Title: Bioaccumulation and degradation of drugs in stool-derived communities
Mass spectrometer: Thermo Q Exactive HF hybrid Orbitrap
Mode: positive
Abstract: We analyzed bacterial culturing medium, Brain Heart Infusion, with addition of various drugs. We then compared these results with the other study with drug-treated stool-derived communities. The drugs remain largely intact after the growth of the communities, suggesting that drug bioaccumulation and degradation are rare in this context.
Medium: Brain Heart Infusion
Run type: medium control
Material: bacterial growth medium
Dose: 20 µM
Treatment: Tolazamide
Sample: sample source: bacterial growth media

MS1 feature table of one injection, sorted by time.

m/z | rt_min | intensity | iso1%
269.124 | 2.66 | 5.1e5 | -
320.193 | 2.66 | 4.9e5 | -
234.145 | 2.66 | 4.7e5 | -
249.134 | 2.66 | 4.4e5 | -
540.230 | 2.66 | 4.1e5 | -
472.324 | 2.66 | 3.4e5 | -
61.782 | 2.66 | 3.3e5 | -
198.087 | 2.67 | 4.1e6 | -
359.265 | 2.67 | 3.9e6 | 20
619.328 | 2.67 | 1.9e6 | 39
91.052 | 2.67 | 1.7e6 | -
366.164 | 2.67 | 1.7e6 | -
458.261 | 2.67 | 1.5e6 | -
129.066 | 2.67 | 1.4e6 | -
342.214 | 2.67 | 1.1e6 | -
531.277 | 2.67 | 8.7e5 | -
201.123 | 2.67 | 7.9e5 | -
275.124 | 2.67 | 7.8e5 | -
255.145 | 2.67 | 7.0e5 | -
131.082 | 2.67 | 6.4e5 | -
590.303 | 2.67 | 5.5e5 | -
402.235 | 2.67 | 5.5e5 | -
254.111 | 2.67 | 5.2e5 | -
86.046 | 2.67 | 4.1e5 | -
575.283 | 2.68 | 4.3e6 | 39
373.281 | 2.68 | 2.8e6 | 26
527.247 | 2.68 | 2.8e6 | -
279.101 | 2.68 | 2.5e6 | -
281.113 | 2.68 | 2.1e6 | 19
562.254 | 2.68 | 1.8e6 | 27
277.140 | 2.68 | 1.7e6 | -
401.203 | 2.68 | 1.7e6 | -
465.282 | 2.68 | 1.5e6 | -
262.129 | 2.68 | 1.5e6 | -
195.113 | 2.68 | 1.0e6 | -
488.272 | 2.68 | 9.9e5 | -
314.171 | 2.68 | 9.4e5 | -
90.070 | 2.68 | 9.0e5 | -
340.149 | 2.68 | 7.3e5 | -
687.357 | 2.68 | 6.5e5 | -
464.215 | 2.68 | 6.0e5 | -
423.235 | 2.68 | 5.5e5 | -
498.340 | 2.68 | 5.0e5 | -
500.272 | 2.68 | 4.9e5 | -
86.044 | 2.68 | 4.6e5 | -
543.315 | 2.68 | 4.3e5 | -
110.060 | 2.68 | 4.2e5 | -
310.669 | 2.68 | 3.8e5 | -
274.151 | 2.68 | 3.7e5 | -
173.129 | 2.68 | 3.3e5 | -
244.129 | 2.68 | 4.3e6 | 11
306.166 | 2.68 | 4.0e6 | 18
157.061 | 2.68 | 1.7e6 | -
546.277 | 2.68 | 1.4e6 | -
230.114 | 2.68 | 1.4e6 | -
388.135 | 2.68 | 1.1e6 | -
325.149 | 2.68 | 8.7e5 | -
589.319 | 2.68 | 7.6e5 | -
308.127 | 2.68 | 6.0e5 | -
412.183 | 2.68 | 5.1e5 | -
242.114 | 2.68 | 5.0e5 | -
266.160 | 2.68 | 4.5e5 | -
767.356 | 2.68 | 4.4e5 | -
316.177 | 2.68 | 4.0e5 | -
342.165 | 2.68 | 3.9e5 | -
233.150 | 2.69 | 1.8e6 | -
268.127 | 2.69 | 1.8e6 | -
271.129 | 2.69 | 1.7e6 | -
133.061 | 2.69 | 9.5e5 | -
382.245 | 2.69 | 7.9e5 | -
491.283 | 2.69 | 7.4e5 | -
509.245 | 2.69 | 5.0e5 | -
857.425 | 2.69 | 5.0e5 | -
444.318 | 2.69 | 4.3e5 | -
465.219 | 2.69 | 3.9e5 | -
61.537 | 2.69 | 3.2e5 | -
290.171 | 2.70 | 4.4e6 | 15
528.230 | 2.70 | 3.4e6 | 18
423.198 | 2.70 | 2.3e6 | 22
118.061 | 2.70 | 1.6e6 | -
280.202 | 2.70 | 1.6e6 | 16
527.282 | 2.70 | 9.0e5 | -
276.138 | 2.70 | 8.3e5 | -
459.245 | 2.70 | 6.7e5 | -
499.288 | 2.70 | 6.7e5 | -
199.108 | 2.70 | 6.2e5 | -
367.198 | 2.70 | 5.2e5 | -
61.536 | 2.70 | 5.1e5 | -
372.188 | 2.70 | 4.9e5 | -
370.209 | 2.70 | 4.8e5 | -
563.303 | 2.70 | 4.6e5 | -
411.224 | 2.70 | 4.4e5 | -
504.266 | 2.70 | 3.6e5 | -
459.186 | 2.70 | 3.5e5 | -
375.188 | 2.70 | 2.5e6 | -
83.061 | 2.70 | 2.2e6 | -
362.192 | 2.70 | 1.9e6 | -
118.065 | 2.70 | 1.6e6 | -
374.203 | 2.70 | 1.6e6 | -
363.151 | 2.70 | 1.1e6 | -
492.266 | 2.70 | 9.8e5 | -
415.219 | 2.70 | 9.4e5 | -
530.295 | 2.70 | 9.4e5 | -
67.289 | 2.70 | 9.1e5 | -
418.229 | 2.70 | 8.4e5 | -
377.203 | 2.70 | 8.2e5 | -
460.240 | 2.70 | 8.1e5 | -
508.239 | 2.70 | 8.1e5 | -
565.262 | 2.70 | 7.8e5 | -
244.166 | 2.70 | 7.4e5 | -
206.102 | 2.70 | 6.7e5 | -
270.158 | 2.70 | 6.5e5 | -
391.219 | 2.70 | 6.4e5 | -
529.298 | 2.70 | 6.3e5 | -
462.257 | 2.70 | 6.0e5 | -
614.840 | 2.70 | 5.9e5 | -
671.351 | 2.70 | 5.8e5 | -
67.291 | 2.70 | 5.8e5 | -
425.251 | 2.70 | 5.4e5 | -
892.445 | 2.70 | 5.2e5 | 131
360.188 | 2.70 | 5.1e5 | -
433.229 | 2.70 | 4.7e5 | -
286.176 | 2.70 | 4.2e5 | -
148.061 | 2.70 | 4.2e5 | -
540.318 | 2.70 | 4.2e5 | -
210.043 | 2.70 | 4.1e5 | -
485.272 | 2.70 | 3.9e5 | -
328.694 | 2.70 | 3.9e5 | -
330.166 | 2.70 | 3.8e5 | -
337.200 | 2.70 | 3.3e5 | -
586.320 | 2.70 | 3.3e5 | -
315.166 | 2.71 | 3.7e6 | -
755.394 | 2.71 | 3.6e6 | 35
348.177 | 2.71 | 3.4e6 | 16
466.227 | 2.71 | 3.3e6 | 20
214.119 | 2.71 | 2.3e6 | -
343.198 | 2.71 | 2.3e6 | 19
278.117 | 2.71 | 1.6e6 | -
84.045 | 2.71 | 1.5e6 | -
635.284 | 2.71 | 1.2e6 | -
646.341 | 2.71 | 1.2e6 | -
328.198 | 2.71 | 9.5e5 | -
506.235 | 2.71 | 9.5e5 | -
121.063 | 2.71 | 9.4e5 | -
373.256 | 2.71 | 9.3e5 | -
472.240 | 2.71 | 8.4e5 | -
419.214 | 2.71 | 7.6e5 | -
385.208 | 2.71 | 7.4e5 | -
344.134 | 2.71 | 7.3e5 | -
451.265 | 2.71 | 6.4e5 | -
572.308 | 2.71 | 6.2e5 | -
404.214 | 2.71 | 6.2e5 | -
388.207 | 2.71 | 6.0e5 | -
425.107 | 2.71 | 6.0e5 | -
432.246 | 2.71 | 5.9e5 | -
251.114 | 2.71 | 5.3e5 | -
259.141 | 2.71 | 5.2e5 | -
458.309 | 2.71 | 5.2e5 | -
393.178 | 2.71 | 4.7e5 | -
606.298 | 2.71 | 4.6e5 | -
461.224 | 2.71 | 4.5e5 | -
503.282 | 2.71 | 4.3e5 | -
61.782 | 2.71 | 3.9e5 | -
98.060 | 2.71 | 3.9e5 | -
601.289 | 2.71 | 3.7e5 | -
337.149 | 2.71 | 3.5e5 | -
184.072 | 2.72 | 2.6e6 | -
456.318 | 2.72 | 2.1e6 | 22
333.177 | 2.72 | 1.8e6 | -
381.187 | 2.72 | 1.6e6 | -
311.124 | 2.72 | 1.5e6 | -
368.230 | 2.72 | 1.1e6 | -
288.155 | 2.72 | 9.2e5 | -
513.340 | 2.72 | 8.7e5 | -
665.314 | 2.72 | 7.4e5 | -
879.456 | 2.72 | 7.2e5 | -
419.243 | 2.72 | 6.8e5 | -
297.108 | 2.72 | 6.1e5 | -
384.176 | 2.72 | 4.1e5 | -
478.251 | 2.72 | 3.2e5 | -
257.161 | 2.72 | 4.5e6 | 9
244.094 | 2.72 | 4.5e6 | 10
95.061 | 2.72 | 1.3e6 | -
337.161 | 2.72 | 1.1e6 | -
421.256 | 2.72 | 7.6e5 | -
260.124 | 2.72 | 7.4e5 | -
296.124 | 2.72 | 5.9e5 | -
382.161 | 2.72 | 4.0e5 | -
143.082 | 2.72 | 3.9e5 | -
277.159 | 2.72 | 3.9e5 | -
278.124 | 2.72 | 3.6e5 | -
399.224 | 2.72 | 3.2e5 | -
430.230 | 2.73 | 4.1e6 | 17
304.150 | 2.73 | 3.8e6 | 12
244.647 | 2.73 | 2.3e6 | 34
134.081 | 2.73 | 1.8e6 | -
571.309 | 2.73 | 1.7e6 | -
662.326 | 2.73 | 1.6e6 | 30
422.213 | 2.73 | 1.4e6 | -
162.076 | 2.73 | 1.3e6 | -
359.193 | 2.73 | 1.1e6 | -
284.197 | 2.73 | 9.4e5 | -
609.228 | 2.73 | 6.4e5 | -
152.057 | 2.73 | 6.3e5 | -
274.151 | 2.73 | 6.2e5 | -
430.302 | 2.73 | 6.2e5 | -
409.219 | 2.73 | 6.1e5 | -
413.203 | 2.73 | 5.9e5 | -
188.092 | 2.73 | 5.4e5 | -
835.418 | 2.73 | 5.1e5 | -
472.204 | 2.73 | 3.5e5 | -
390.187 | 2.74 | 3.2e6 | 18
528.266 | 2.74 | 2.4e6 | 26
450.256 | 2.74 | 1.6e6 | -
488.288 | 2.74 | 1.6e6 | -
345.176 | 2.74 | 1.3e6 | -
501.267 | 2.74 | 1.3e6 | -
559.328 | 2.74 | 1.2e6 | 29
868.405 | 2.74 | 1.1e6 | -
458.225 | 2.74 | 1.0e6 | -
282.181 | 2.74 | 9.9e5 | -
516.267 | 2.74 | 9.6e5 | -
471.257 | 2.74 | 7.5e5 | -
193.132 | 2.74 | 7.0e5 | -
224.113 | 2.74 | 5.7e5 | -
239.114 | 2.74 | 5.7e5 | -
387.151 | 2.74 | 5.5e5 | -
447.208 | 2.74 | 4.1e5 | -
204.098 | 2.74 | 3.7e5 | -
357.177 | 2.74 | 3.5e6 | 16
91.552 | 2.74 | 2.5e6 | -
212.176 | 2.74 | 1.7e6 | -
110.072 | 2.74 | 1.7e6 | -
91.554 | 2.74 | 1.7e6 | -
157.097 | 2.74 | 1.6e6 | -
478.230 | 2.74 | 1.3e6 | 20
416.287 | 2.74 | 1.3e6 | -
251.150 | 2.74 | 1.3e6 | -
393.250 | 2.74 | 1.1e6 | -
386.203 | 2.74 | 7.2e5 | -
338.135 | 2.74 | 6.0e5 | -
223.155 | 2.74 | 5.8e5 | -
654.862 | 2.74 | 5.5e5 | -
406.182 | 2.74 | 4.3e5 | -
234.124 | 2.74 | 4.2e5 | -
424.193 | 2.74 | 4.1e5 | -
241.130 | 2.74 | 4.0e5 | -
91.803 | 2.74 | 3.8e5 | -
567.276 | 2.74 | 3.8e5 | -
280.167 | 2.74 | 3.7e5 | -
388.195 | 2.74 | 3.5e5 | -
266.186 | 2.75 | 4.4e6 | 15
310.140 | 2.75 | 2.8e6 | -
595.320 | 2.75 | 1.5e6 | 37
129.102 | 2.75 | 1.2e6 | -
316.150 | 2.75 | 1.2e6 | -
543.277 | 2.75 | 1.1e6 | -
275.135 | 2.75 | 9.6e5 | -
284.122 | 2.75 | 8.4e5 | -
64.702 | 2.75 | 7.8e5 | -
279.145 | 2.75 | 7.0e5 | -
496.762 | 2.75 | 6.0e5 | -
638.423 | 2.75 | 6.0e5 | -
288.167 | 2.75 | 5.4e5 | -
227.139 | 2.75 | 5.3e5 | -
322.143 | 2.75 | 5.0e5 | -
490.251 | 2.75 | 4.0e5 | -
64.703 | 2.75 | 3.9e5 | -
302.146 | 2.75 | 3.6e5 | -
476.262 | 2.75 | 3.5e5 | -
225.123 | 2.75 | 3.4e5 | -
407.214 | 2.75 | 3.2e5 | -
573.314 | 2.76 | 2.4e6 | 27
231.111 | 2.76 | 1.7e6 | -
263.114 | 2.76 | 1.5e6 | -
659.337 | 2.76 | 1.2e6 | -
361.208 | 2.76 | 1.1e6 | -
375.239 | 2.76 | 9.4e5 | -
515.283 | 2.76 | 6.8e5 | -
295.249 | 2.76 | 6.6e5 | -
265.130 | 2.76 | 5.8e5 | -
474.329 | 2.76 | 5.2e5 | -
326.135 | 2.76 | 4.8e5 | -
661.286 | 2.76 | 4.8e5 | -
565.261 | 2.76 | 3.7e5 | -
359.265 | 2.76 | 3.7e6 | -
374.689 | 2.76 | 3.5e6 | -
437.251 | 2.76 | 2.9e6 | -
345.250 | 2.76 | 2.6e6 | 18
360.150 | 2.76 | 2.5e6 | -
357.250 | 2.76 | 2.0e6 | 18
687.333 | 2.76 | 1.8e6 | 59
557.366 | 2.76 | 1.6e6 | 26
179.128 | 2.76 | 8.7e5 | -
562.273 | 2.76 | 7.9e5 | -
385.256 | 2.76 | 7.9e5 | -
212.103 | 2.76 | 6.9e5 | -
254.648 | 2.76 | 5.8e5 | -
363.187 | 2.76 | 5.6e5 | -
655.364 | 2.76 | 3.2e5 | -
142.098 | 2.77 | 3.7e6 | -
336.228 | 2.77 | 3.7e6 | 16
368.230 | 2.77 | 3.6e6 | -
375.188 | 2.77 | 2.8e6 | -
233.150 | 2.77 | 2.5e6 | -
422.249 | 2.77 | 2.0e6 | -
304.161 | 2.77 | 1.5e6 | -
287.117 | 2.77 | 1.4e6 | -
446.224 | 2.77 | 1.4e6 | -
357.188 | 2.77 | 1.3e6 | -
499.259 | 2.77 | 9.6e5 | -
218.114 | 2.77 | 9.0e5 | -
253.129 | 2.77 | 7.1e5 | -
718.362 | 2.77 | 6.6e5 | -
158.118 | 2.77 | 5.9e5 | -
601.319 | 2.77 | 5.6e5 | -
274.176 | 2.77 | 5.4e5 | -
214.119 | 2.77 | 5.3e5 | -
429.731 | 2.77 | 5.1e5 | -
647.324 | 2.77 | 4.8e5 | -
484.266 | 2.77 | 3.2e5 | -
149.027 | 2.78 | 4.0e6 | -
376.171 | 2.78 | 2.8e6 | 18
253.093 | 2.78 | 2.7e6 | -
383.204 | 2.78 | 2.2e6 | -
364.162 | 2.78 | 2.2e6 | -
653.362 | 2.78 | 1.5e6 | -
118.065 | 2.78 | 1.4e6 | -
722.318 | 2.78 | 1.4e6 | 38
188.035 | 2.78 | 1.3e6 | -
180.087 | 2.78 | 1.0e6 | -
432.208 | 2.78 | 9.1e5 | -
334.144 | 2.78 | 8.3e5 | -
170.165 | 2.78 | 8.0e5 | -
75.027 | 2.78 | 6.7e5 | -
167.053 | 2.78 | 6.6e5 | -
454.193 | 2.78 | 6.4e5 | -
365.218 | 2.78 | 5.1e5 | -
182.985 | 2.78 | 5.0e5 | -
248.113 | 2.78 | 4.7e5 | -
319.715 | 2.78 | 4.1e5 | -
230.186 | 2.78 | 4.0e6 | -
340.198 | 2.78 | 3.6e6 | 15
231.098 | 2.78 | 2.4e6 | -
274.092 | 2.78 | 1.8e6 | -
502.251 | 2.78 | 1.4e6 | -
361.198 | 2.78 | 1.2e6 | -
423.260 | 2.78 | 1.1e6 | -
693.248 | 2.78 | 1.0e6 | -
303.145 | 2.78 | 8.3e5 | -
409.182 | 2.78 | 5.1e5 | -
574.129 | 2.78 | 5.0e5 | -
129.139 | 2.78 | 4.8e5 | -
656.380 | 2.79 | 2.8e6 | 32
389.203 | 2.79 | 2.7e6 | -
125.000 | 2.79 | 2.6e6 | -
263.106 | 2.79 | 2.4e6 | -
519.229 | 2.79 | 2.2e6 | -
265.085 | 2.79 | 1.7e6 | -
328.694 | 2.79 | 1.7e6 | 36
64.778 | 2.79 | 1.5e6 | -
433.193 | 2.79 | 1.0e6 | -
64.779 | 2.79 | 9.9e5 | -
259.276 | 2.79 | 9.3e5 | -
408.198 | 2.79 | 8.9e5 | -
327.166 | 2.79 | 8.8e5 | -
333.166 | 2.79 | 8.2e5 | -
256.952 | 2.79 | 7.8e5 | -
98.985 | 2.79 | 7.3e5 | -
449.224 | 2.79 | 6.2e5 | -
376.191 | 2.79 | 4.1e5 | -
136.062 | 2.79 | 4.0e5 | -
184.073 | 2.80 | 3.3e6 | -
477.219 | 2.80 | 2.5e6 | -
545.308 | 2.80 | 2.4e6 | -
650.368 | 2.80 | 1.7e6 | -
198.124 | 2.80 | 1.4e6 | -
302.522 | 2.80 | 9.0e5 | -
316.163 | 2.80 | 8.2e5 | -
573.288 | 2.80 | 7.5e5 | -
424.219 | 2.80 | 7.2e5 | -
442.277 | 2.80 | 6.2e5 | -
656.325 | 2.80 | 4.2e5 | -
299.700 | 2.80 | 3.7e5 | -
551.285 | 2.80 | 2.0e6 | -
252.171 | 2.80 | 1.8e6 | -
83.061 | 2.80 | 1.5e6 | -
227.103 | 2.80 | 1.2e6 | -
440.225 | 2.80 | 1.0e6 | -
487.251 | 2.80 | 9.8e5 | 38
438.254 | 2.80 | 8.4e5 | -
780.498 | 2.80 | 7.8e5 | -
467.262 | 2.80 | 6.5e5 | -
303.155 | 2.80 | 6.1e5 | -
435.209 | 2.80 | 4.1e5 | -
190.119 | 2.81 | 4.4e6 | -
333.192 | 2.81 | 2.7e6 | -
109.069 | 2.81 | 2.7e6 | -
588.299 | 2.81 | 2.2e6 | 21
329.182 | 2.81 | 2.0e6 | -
